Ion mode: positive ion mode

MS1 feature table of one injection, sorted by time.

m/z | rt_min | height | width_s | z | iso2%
711.397 | 3.68 | 6.5e3 | 2 | 2 | -
743.726 | 3.68 | 4.7e3 | 3 | - | -
892.270 | 3.68 | 4.1e3 | 3 | - | -
764.401 | 3.68 | 3.6e3 | 2 | - | -
256.954 | 3.68 | 3.5e3 | 30 | - | -
236.999 | 3.68 | 3.5e3 | 4 | - | -
892.067 | 3.68 | 3.2e3 | 3 | - | -
744.061 | 3.68 | 2.9e3 | 2 | - | -
764.576 | 3.68 | 2.9e3 | 4 | - | -
884.281 | 3.69 | 7.1e3 | 3 | - | -
371.265 | 3.69 | 3.8e3 | 21 | 2 | -
342.081 | 3.69 | 3.2e3 | 2 | - | -
892.672 | 3.69 | 3.1e3 | 2 | - | -
704.577 | 3.69 | 3.4e3 | 17 | - | -
282.907 | 3.70 | 3.9e3 | 15 | - | -
751.017 | 3.70 | 3.5e3 | 3 | - | -
239.969 | 3.71 | 1.1e4 | 4 | - | -
726.893 | 3.71 | 3.5e3 | 3 | - | -
219.899 | 3.71 | 3.0e3 | 9 | - | -
813.692 | 3.71 | 3.0e3 | 2 | - | -
726.643 | 3.71 | 3.3e3 | 2 | 2 | -
815.036 | 3.72 | 4.8e3 | 4 | - | -
274.968 | 3.72 | 2.9e3 | 2 | - | -
595.348 | 3.73 | 8.7e3 | 3 | 1 | -
814.838 | 3.73 | 5.4e3 | 2 | - | -
814.638 | 3.73 | 4.6e3 | 3 | - | -
239.966 | 3.74 | 1.0e4 | 11 | - | -
815.245 | 3.74 | 3.9e3 | 2 | - | -
231.907 | 3.75 | 6.5e3 | 13 | - | -
264.121 | 3.76 | 5.4e3 | 3 | - | -
326.084 | 3.76 | 7.2e3 | 3 | - | -
853.463 | 3.77 | 7.7e3 | 3 | - | -
946.713 | 3.77 | 3.2e3 | 3 | - | -
853.664 | 3.77 | 8.0e3 | 3 | - | -
765.407 | 3.77 | 4.0e3 | 3 | - | -
918.888 | 3.77 | 3.8e3 | 2 | - | -
767.901 | 3.77 | 3.7e3 | 2 | - | -
861.045 | 3.77 | 3.7e3 | 3 | - | -
861.255 | 3.77 | 3.6e3 | 3 | - | -
860.849 | 3.77 | 3.6e3 | 2 | 1 | -
717.708 | 3.77 | 3.1e3 | 3 | - | -
658.491 | 3.77 | 3.1e3 | 2 | - | -
946.303 | 3.77 | 3.1e3 | 3 | - | -
914.694 | 3.78 | 2.2e4 | 3 | - | -
761.582 | 3.78 | 2.0e4 | 3 | 1 | -
768.236 | 3.78 | 1.0e4 | 3 | - | -
921.884 | 3.78 | 9.7e3 | 3 | - | -
853.257 | 3.78 | 6.9e3 | 3 | - | -
768.572 | 3.78 | 6.6e3 | 3 | - | -
893.243 | 3.78 | 6.3e3 | 6 | - | -
853.860 | 3.78 | 6.1e3 | 3 | - | -
918.695 | 3.78 | 5.6e3 | 3 | - | -
892.992 | 3.78 | 5.2e3 | 4 | - | -
918.286 | 3.78 | 4.2e3 | 3 | - | -
922.280 | 3.78 | 4.1e3 | 3 | - | -
773.162 | 3.78 | 4.0e3 | 3 | - | -
653.220 | 3.78 | 3.7e3 | 2 | - | -
711.387 | 3.78 | 3.6e3 | 2 | 3 | -
921.285 | 3.78 | 3.5e3 | 2 | - | -
747.402 | 3.78 | 3.5e3 | 2 | - | -
892.742 | 3.78 | 3.4e3 | 6 | 1 | -
853.055 | 3.78 | 3.4e3 | 3 | - | -
946.700 | 3.78 | 3.4e3 | 3 | - | -
658.925 | 3.78 | 3.4e3 | 2 | - | -
933.759 | 3.78 | 3.3e3 | 4 | 2 | -
653.073 | 3.78 | 3.2e3 | 2 | - | -
934.000 | 3.78 | 3.1e3 | 3 | - | -
653.357 | 3.78 | 3.0e3 | 3 | - | -
913.691 | 3.78 | 1.6e4 | 3 | - | -
921.681 | 3.78 | 9.9e3 | 3 | - | -
853.453 | 3.78 | 8.1e3 | 3 | - | -
768.070 | 3.78 | 7.8e3 | 3 | 3 | -
922.085 | 3.78 | 6.9e3 | 3 | - | -
918.498 | 3.78 | 5.4e3 | 4 | - | -
765.576 | 3.78 | 4.6e3 | 3 | - | -
658.635 | 3.78 | 4.1e3 | 3 | - | -
658.777 | 3.78 | 3.5e3 | 3 | - | -
934.012 | 3.78 | 3.0e3 | 4 | - | -
929.268 | 3.78 | 3.0e3 | 2 | - | -
893.738 | 3.78 | 3.0e3 | 3 | - | -
385.147 | 3.79 | 2.1e4 | 3 | 1 | -
862.083 | 3.79 | 3.0e3 | 2 | - | -
401.116 | 3.79 | 2.9e3 | 2 | - | -
835.445 | 3.81 | 3.2e3 | 3 | - | -
236.999 | 3.82 | 3.4e3 | 46 | - | -
204.175 | 3.82 | 3.3e3 | 3 | - | -
398.766 | 3.82 | 3.2e3 | 3 | - | -
758.568 | 3.83 | 1.2e4 | 24 | - | -
844.051 | 3.83 | 8.7e3 | 3 | 1 | -
871.974 | 3.83 | 5.6e3 | 2 | 2 | -
844.654 | 3.83 | 5.5e3 | 3 | - | -
872.219 | 3.83 | 5.2e3 | 3 | - | -
657.823 | 3.83 | 3.5e3 | 2 | 2 | -
844.251 | 3.83 | 1.1e4 | 3 | - | -
844.452 | 3.83 | 9.0e3 | 3 | - | -
676.799 | 3.83 | 3.7e3 | 3 | 2 | -
315.178 | 3.83 | 3.4e3 | 3 | - | -
219.896 | 3.83 | 3.0e3 | 5 | - | -
962.455 | 3.84 | 4.7e3 | 2 | - | -
807.644 | 3.84 | 4.6e3 | 2 | - | -
398.761 | 3.84 | 3.7e3 | 25 | - | -
975.105 | 3.84 | 3.6e3 | 3 | - | -
781.554 | 3.84 | 3.2e3 | 12 | - | -
807.842 | 3.85 | 3.8e3 | 2 | - | -
962.794 | 3.85 | 3.0e3 | 3 | - | -
807.437 | 3.85 | 4.4e3 | 2 | - | -
361.200 | 3.86 | 3.5e3 | 3 | - | -
867.074 | 3.86 | 3.5e3 | 2 | - | -
785.045 | 3.86 | 3.2e3 | 2 | 3 | -
279.096 | 3.87 | 6.9e3 | 3 | - | -
866.867 | 3.87 | 5.3e3 | 2 | - | -
866.669 | 3.87 | 3.1e3 | 3 | - | -
780.550 | 3.88 | 5.0e3 | 16 | - | -
399.768 | 3.88 | 3.7e3 | 17 | - | -
782.566 | 3.90 | 6.9e3 | 28 | - | -
714.718 | 3.90 | 3.6e3 | 2 | 3 | -
782.557 | 3.90 | 5.4e3 | 6 | - | -
810.605 | 3.90 | 3.6e3 | 2 | - | -
239.969 | 3.91 | 9.1e3 | 4 | - | -
890.970 | 3.93 | 4.2e3 | 2 | - | -
760.583 | 3.94 | 1.5e4 | 27 | - | -
908.740 | 3.94 | 8.3e3 | 3 | 2 | -
759.571 | 3.94 | 6.4e3 | 17 | - | -
981.836 | 3.94 | 4.3e3 | 3 | - | -
908.478 | 3.94 | 4.2e3 | 3 | - | -
751.703 | 3.94 | 3.5e3 | 2 | - | -
907.330 | 3.94 | 3.4e3 | 1 | - | -
908.988 | 3.94 | 8.8e3 | 3 | - | -
783.572 | 3.94 | 4.5e3 | 19 | - | -
734.573 | 3.94 | 3.0e3 | 2 | - | -
703.582 | 3.95 | 5.5e3 | 2 | - | -
842.461 | 3.95 | 4.4e3 | 3 | - | -
942.433 | 3.96 | 8.5e3 | 2 | - | -
942.301 | 3.96 | 1.0e4 | 3 | - | -
883.411 | 3.96 | 8.7e3 | 4 | - | -
785.313 | 3.96 | 7.9e3 | 4 | - | -
942.636 | 3.96 | 6.6e3 | 3 | - | -
883.475 | 3.97 | 9.4e3 | 3 | - | -
831.506 | 3.97 | 7.5e3 | 2 | - | -
883.665 | 3.97 | 5.1e3 | 4 | - | -
808.577 | 3.97 | 3.9e3 | 6 | - | -
831.386 | 3.97 | 6.4e3 | 3 | - | -
759.572 | 3.97 | 5.6e3 | 8 | - | -
946.759 | 3.97 | 3.7e3 | 3 | - | -
786.597 | 3.98 | 8.1e3 | 12 | - | -
784.582 | 3.98 | 6.0e3 | 19 | - | -
721.289 | 3.98 | 9.9e3 | 3 | - | -
831.622 | 3.98 | 5.9e3 | 3 | - | -
961.924 | 3.98 | 3.5e3 | 2 | - | -
749.362 | 3.99 | 3.4e3 | 2 | - | -
399.769 | 4.00 | 3.8e3 | 9 | - | -
811.604 | 4.00 | 2.9e3 | 2 | - | -
721.482 | 4.01 | 5.7e3 | 3 | - | -
760.065 | 4.01 | 3.3e3 | 3 | - | -
231.910 | 4.01 | 7.3e3 | 3 | - | -
216.950 | 4.01 | 3.8e3 | 53 | - | -
272.936 | 4.02 | 7.8e3 | 5 | - | -
282.907 | 4.02 | 3.5e3 | 8 | - | -
831.439 | 4.03 | 4.6e3 | 5 | - | -
992.589 | 4.03 | 3.0e3 | 4 | - | -
942.300 | 4.04 | 6.3e3 | 4 | - | -
890.651 | 4.04 | 4.7e3 | 1 | - | -
836.020 | 4.04 | 3.9e3 | 3 | - | -
786.606 | 4.05 | 6.4e3 | 2 | - | -
841.341 | 4.05 | 6.1e3 | 6 | - | -
797.003 | 4.06 | 5.0e3 | 2 | - | -
934.318 | 4.06 | 3.9e3 | 3 | - | -
621.212 | 4.07 | 3.2e3 | 13 | - | -
786.596 | 4.07 | 7.3e3 | 9 | 1 | -
806.320 | 4.08 | 4.0e3 | 3 | - | -
512.197 | 4.08 | 2.9e3 | 19 | - | -
857.290 | 4.09 | 7.0e3 | 3 | - | -
722.203 | 4.09 | 4.6e3 | 5 | - | -
948.815 | 4.10 | 9.9e3 | 3 | - | -
983.848 | 4.10 | 7.2e3 | 5 | - | -
836.023 | 4.11 | 3.5e3 | 3 | - | -
787.601 | 4.11 | 3.0e3 | 3 | - | -
296.117 | 4.12 | 3.6e3 | 2 | - | -
761.585 | 4.13 | 4.4e3 | 3 | - | -
776.090 | 4.13 | 3.5e3 | 2 | 3 | -
800.542 | 4.13 | 3.3e3 | 2 | - | -
299.108 | 4.14 | 6.5e3 | 3 | - | -
219.899 | 4.14 | 2.9e3 | 3 | - | -
257.979 | 4.14 | 4.0e3 | 3 | - | -
780.559 | 4.14 | 3.8e3 | 4 | - | -
988.891 | 4.15 | 5.6e3 | 3 | - | -
987.706 | 4.15 | 3.1e3 | 4 | - | -
991.060 | 4.16 | 3.4e3 | 3 | - | -
393.225 | 4.18 | 4.1e3 | 5 | - | -
813.675 | 4.18 | 3.1e3 | 5 | - | -
393.220 | 4.19 | 3.3e3 | 4 | - | -
810.606 | 4.19 | 3.1e3 | 4 | - | -
213.146 | 4.19 | 3.1e3 | 3 | - | -
788.612 | 4.20 | 3.0e3 | 2 | - | -
239.966 | 4.21 | 9.0e3 | 19 | - | -
758.568 | 4.21 | 5.0e3 | 75 | - | -
266.174 | 4.22 | 5.0e3 | 3 | - | -
357.137 | 4.22 | 3.8e3 | 4 | - | -
219.896 | 4.23 | 3.3e3 | 14 | - | -
257.979 | 4.24 | 4.8e3 | 8 | - | -
282.907 | 4.24 | 3.6e3 | 8 | - | -
307.179 | 4.25 | 5.8e3 | 3 | - | -
929.038 | 4.26 | 1.8e4 | 4 | - | -
929.220 | 4.26 | 1.6e4 | 4 | - | -
786.494 | 4.26 | 5.9e3 | 4 | - | -
314.136 | 4.26 | 5.3e3 | 3 | - | -
247.244 | 4.27 | 1.4e4 | 3 | - | -
929.492 | 4.27 | 8.9e3 | 3 | - | -
239.969 | 4.27 | 8.5e3 | 1 | - | -
786.419 | 4.27 | 7.7e3 | 5 | - | -
786.582 | 4.27 | 5.0e3 | 3 | - | -
846.956 | 4.27 | 3.8e3 | 5 | - | -
852.291 | 4.27 | 3.6e3 | 3 | - | -
479.142 | 4.28 | 2.2e4 | 3 | 1 | 104
851.949 | 4.28 | 1.0e4 | 2 | - | -
929.403 | 4.28 | 9.4e3 | 4 | - | -
929.585 | 4.28 | 4.5e3 | 6 | - | -
786.729 | 4.28 | 4.1e3 | 2 | - | -
932.671 | 4.28 | 3.0e3 | 3 | - | -
290.074 | 4.28 | 7.6e3 | 4 | - | -
852.125 | 4.28 | 6.9e3 | 2 | - | -
292.073 | 4.29 | 4.0e3 | 3 | - | -
202.216 | 4.29 | 7.9e3 | 3 | - | -
353.229 | 4.31 | 7.4e3 | 3 | - | -
257.975 | 4.31 | 5.0e3 | 4 | - | -
786.582 | 4.34 | 3.2e3 | 1 | - | -
199.184 | 4.35 | 1.0e4 | 3 | - | -
262.236 | 4.35 | 5.8e3 | 3 | - | -
257.979 | 4.38 | 5.2e3 | 2 | - | -
761.582 | 4.38 | 3.6e3 | 9 | - | -
245.135 | 4.39 | 6.4e3 | 2 | - | -
163.074 | 4.39 | 4.0e3 | 3 | - | -
323.081 | 4.39 | 3.0e3 | 3 | - | -
245.138 | 4.40 | 6.1e3 | 4 | - | -
246.151 | 4.40 | 3.6e3 | 3 | - | -
244.229 | 4.40 | 3.2e3 | 2 | - | -
226.215 | 4.40 | 3.0e3 | 2 | - | -
282.903 | 4.40 | 4.0e3 | 12 | - | -
786.600 | 4.40 | 3.2e3 | 3 | - | -
257.975 | 4.41 | 5.0e3 | 3 | - | -
216.101 | 4.42 | 3.1e3 | 2 | - | -
210.185 | 4.43 | 3.1e3 | 3 | - | -
272.936 | 4.43 | 8.6e3 | 4 | - | -
231.907 | 4.45 | 6.7e3 | 34 | - | -
257.979 | 4.46 | 5.2e3 | 5 | - | -
187.055 | 4.46 | 3.3e3 | 16 | - | -
272.933 | 4.47 | 9.4e3 | 28 | - | -
219.896 | 4.49 | 4.0e3 | 21 | - | -
901.712 | 4.49 | 3.3e3 | 3 | - | -
901.964 | 4.49 | 3.0e3 | 3 | - | -
239.966 | 4.50 | 1.0e4 | 17 | - | -
318.879 | 4.51 | 1.1e4 | 1 | - | -
280.099 | 4.51 | 7.2e3 | 2 | - | -
257.975 | 4.52 | 5.2e3 | 2 | - | -
181.122 | 4.54 | 3.0e3 | 3 | - | -
557.218 | 4.56 | 5.5e3 | 3 | 1 | -
287.173 | 4.60 | 9.5e3 | 3 | 1 | -
265.190 | 4.60 | 4.0e3 | 3 | - | -
282.907 | 4.62 | 4.3e3 | 4 | - | -
257.975 | 4.62 | 5.0e3 | 13 | - | -
367.136 | 4.63 | 8.8e3 | 3 | 1 | -
257.979 | 4.63 | 5.1e3 | 5 | - | -
250.177 | 4.65 | 1.1e4 | 7 | - | -
282.903 | 4.65 | 4.2e3 | 10 | - | -
279.092 | 4.66 | 1.1e4 | 115 | - | -
301.075 | 4.66 | 3.9e3 | 51 | - | -
185.114 | 4.66 | 3.6e3 | 4 | - | -
362.190 | 4.67 | 5.0e3 | 3 | - | -
249.918 | 4.69 | 3.2e3 | 3 | - | -
271.188 | 4.69 | 9.2e3 | 3 | - | -
185.022 | 4.70 | 4.3e3 | 3 | - | -
247.176 | 4.71 | 3.4e3 | 3 | - | -
70.012 | 4.71 | 3.1e3 | 112 | - | -
344.211 | 4.71 | 4.7e3 | 3 | 1 | -
239.966 | 4.72 | 1.0e4 | 5 | - | -
219.899 | 4.73 | 4.1e3 | 4 | - | -
156.041 | 4.73 | 6.0e3 | 262 | - | -
308.125 | 4.73 | 4.5e3 | 3 | - | -
208.943 | 4.74 | 4.5e3 | 160 | - | -
760.584 | 4.75 | 5.4e3 | 25 | - | -
236.999 | 4.75 | 3.4e3 | 38 | - | -
359.289 | 4.78 | 6.8e3 | 3 | - | -
257.979 | 4.78 | 4.8e3 | 3 | - | -
282.907 | 4.78 | 4.6e3 | 8 | - | -
261.110 | 4.79 | 3.1e3 | 19 | - | -
760.578 | 4.79 | 5.0e3 | 5 | - | -
171.992 | 4.79 | 4.1e3 | 104 | - | -
353.157 | 4.83 | 8.6e3 | 3 | 1 | -
185.022 | 4.84 | 4.3e3 | 7 | - | -
168.023 | 4.84 | 2.9e3 | 41 | - | -
282.903 | 4.84 | 4.8e3 | 6 | - | -
232.927 | 4.85 | 1.0e4 | 243 | - | -
256.954 | 4.85 | 3.7e3 | 43 | - | -
309.131 | 4.86 | 2.5e4 | 3 | 1 | -
475.243 | 4.86 | 1.5e4 | 3 | 1 | -
365.274 | 4.86 | 3.1e3 | 3 | - | -
255.157 | 4.86 | 3.8e3 | 3 | - | -
365.279 | 4.86 | 3.3e3 | 3 | - | -
176.971 | 4.87 | 3.4e3 | 111 | - | -
249.918 | 4.87 | 3.0e3 | 5 | - | -
216.950 | 4.87 | 3.5e3 | 63 | - | -
257.975 | 4.88 | 5.0e3 | 6 | - | -
218.151 | 4.88 | 4.6e3 | 84 | - | -
188.917 | 4.88 | 2.9e3 | 122 | - | -
761.586 | 4.89 | 3.0e3 | 10 | - | -
171.139 | 4.90 | 3.6e3 | 3 | - | -
256.263 | 4.90 | 3.4e3 | 3 | - | -
231.907 | 4.90 | 7.6e3 | 80 | - | -
130.966 | 4.91 | 2.1e4 | 159 | - | -
272.936 | 4.92 | 1.1e4 | 3 | - | -
219.896 | 4.92 | 4.9e3 | 21 | - | -
260.925 | 4.92 | 3.1e3 | 56 | - | -
199.188 | 4.92 | 5.0e3 | 38 | - | -
318.302 | 4.93 | 3.7e3 | 3 | - | -
257.975 | 4.93 | 5.0e3 | 3 | - | -
158.960 | 4.96 | 8.9e3 | 125 | - | -
344.219 | 4.97 | 3.6e3 | 3 | - | -
614.183 | 4.97 | 3.4e3 | 4 | 1 | -
169.045 | 4.98 | 5.2e3 | 55 | - | -
126.989 | 4.98 | 5.0e3 | 124 | - | -
245.080 | 4.98 | 4.7e3 | 3 | - | -
358.226 | 4.98 | 3.1e3 | 3 | - | -
288.291 | 4.99 | 1.0e4 | 4 | 1 | -
385.306 | 4.99 | 8.2e3 | 3 | 1 | -
245.077 | 4.99 | 5.2e3 | 4 | - | -
151.035 | 5.01 | 7.1e3 | 93 | - | -
280.098 | 5.01 | 6.7e3 | 2 | - | -
375.215 | 5.01 | 4.1e3 | 2 | - | -
100.112 | 5.01 | 3.8e3 | 1 | - | -
167.012 | 5.02 | 1.9e4 | 106 | - | -
272.933 | 5.02 | 1.1e4 | 79 | - | -
90.526 | 5.02 | 4.8e3 | 55 | - | -
129.979 | 5.02 | 3.7e3 | 127 | - | -
185.114 | 5.03 | 4.4e3 | 10 | - | -
255.945 | 5.03 | 2.0e4 | 111 | - | -
272.257 | 5.03 | 9.6e3 | 3 | - | -
254.249 | 5.03 | 6.1e3 | 3 | - | -
282.907 | 5.03 | 5.0e3 | 9 | - | -
219.896 | 5.05 | 4.2e3 | 35 | - | -
256.954 | 5.05 | 3.7e3 | 20 | - | -
282.903 | 5.05 | 4.7e3 | 2 | - | -
249.915 | 5.06 | 3.0e3 | 4 | - | -
443.232 | 5.10 | 6.1e3 | 3 | 1 | -
244.261 | 5.10 | 5.0e3 | 3 | - | -
491.228 | 5.11 | 2.5e4 | 2 | 1 | 53
535.204 | 5.11 | 1.3e4 | 3 | 1 | 104
318.105 | 5.11 | 8.0e3 | 4 | 1 | 51
257.975 | 5.11 | 5.2e3 | 20 | - | -
90.526 | 5.11 | 4.9e3 | 4 | - | -
184.002 | 5.12 | 1.2e4 | 112 | - | -
255.251 | 5.14 | 2.9e3 | 3 | - | -
282.903 | 5.16 | 4.8e3 | 5 | - | -
348.990 | 5.16 | 4.2e3 | 4 | - | -
350.987 | 5.16 | 3.9e3 | 5 | - | -
214.252 | 5.17 | 1.8e4 | 3 | - | -
348.215 | 5.17 | 4.1e3 | 3 | - | -
327.178 | 5.19 | 4.6e3 | 4 | - | -
419.238 | 5.19 | 3.6e3 | 3 | - | -
236.999 | 5.19 | 3.0e3 | 5 | - | -
256.299 | 5.20 | 6.3e3 | 3 | 1 | -
288.291 | 5.20 | 4.2e3 | 3 | - | -
239.966 | 5.21 | 1.1e4 | 52 | - | -
90.526 | 5.21 | 4.6e3 | 2 | - | -
344.280 | 5.24 | 3.3e3 | 3 | - | -
154.004 | 5.25 | 3.2e3 | 101 | - | -
760.576 | 5.26 | 4.7e3 | 3 | - | -
112.978 | 5.27 | 1.3e4 | 111 | - | -
238.216 | 5.28 | 4.5e3 | 4 | - | -
256.954 | 5.28 | 3.9e3 | 43 | - | -
229.139 | 5.28 | 2.9e3 | 6 | - | -
839.862 | 5.29 | 3.3e3 | 3 | - | -
839.463 | 5.29 | 5.4e3 | 3 | - | -
839.261 | 5.29 | 4.1e3 | 2 | - | -
174.127 | 5.32 | 2.3e4 | 4 | 1 | -
236.999 | 5.32 | 3.0e3 | 12 | - | -
320.255 | 5.33 | 4.1e3 | 3 | - | -
298.273 | 5.33 | 1.0e4 | 3 | 1 | -
209.190 | 5.34 | 4.4e3 | 5 | - | -
218.151 | 5.34 | 4.9e3 | 58 | - | -
168.029 | 5.34 | 3.6e3 | 2 | - | -
324.235 | 5.35 | 1.1e4 | 3 | 1 | -
167.549 | 5.36 | 3.0e3 | 76 | - | -
73.531 | 5.36 | 3.4e3 | 115 | - | -
282.903 | 5.39 | 4.9e3 | 20 | - | -
257.975 | 5.39 | 4.6e3 | 8 | - | -
453.169 | 5.41 | 6.5e3 | 7 | 1 | 12
286.272 | 5.41 | 3.7e3 | 3 | - | -
437.193 | 5.41 | 1.8e4 | 4 | 1 | 6
273.951 | 5.41 | 4.6e3 | 3 | - | -
514.315 | 5.41 | 3.7e3 | 4 | 1 | -
415.211 | 5.42 | 6.1e3 | 4 | 1 | -
627.532 | 5.42 | 4.0e3 | 76 | - | -
362.173 | 5.44 | 4.2e3 | 4 | - | -
521.214 | 5.44 | 8.7e3 | 3 | 1 | -
538.208 | 5.44 | 4.5e3 | 3 | - | -
443.273 | 5.44 | 3.8e3 | 3 | - | -
325.138 | 5.45 | 1.6e4 | 3 | 1 | -
159.076 | 5.45 | 1.5e4 | 3 | 1 | -
307.127 | 5.45 | 1.4e4 | 3 | 1 | -
482.322 | 5.45 | 1.1e4 | 3 | 1 | -
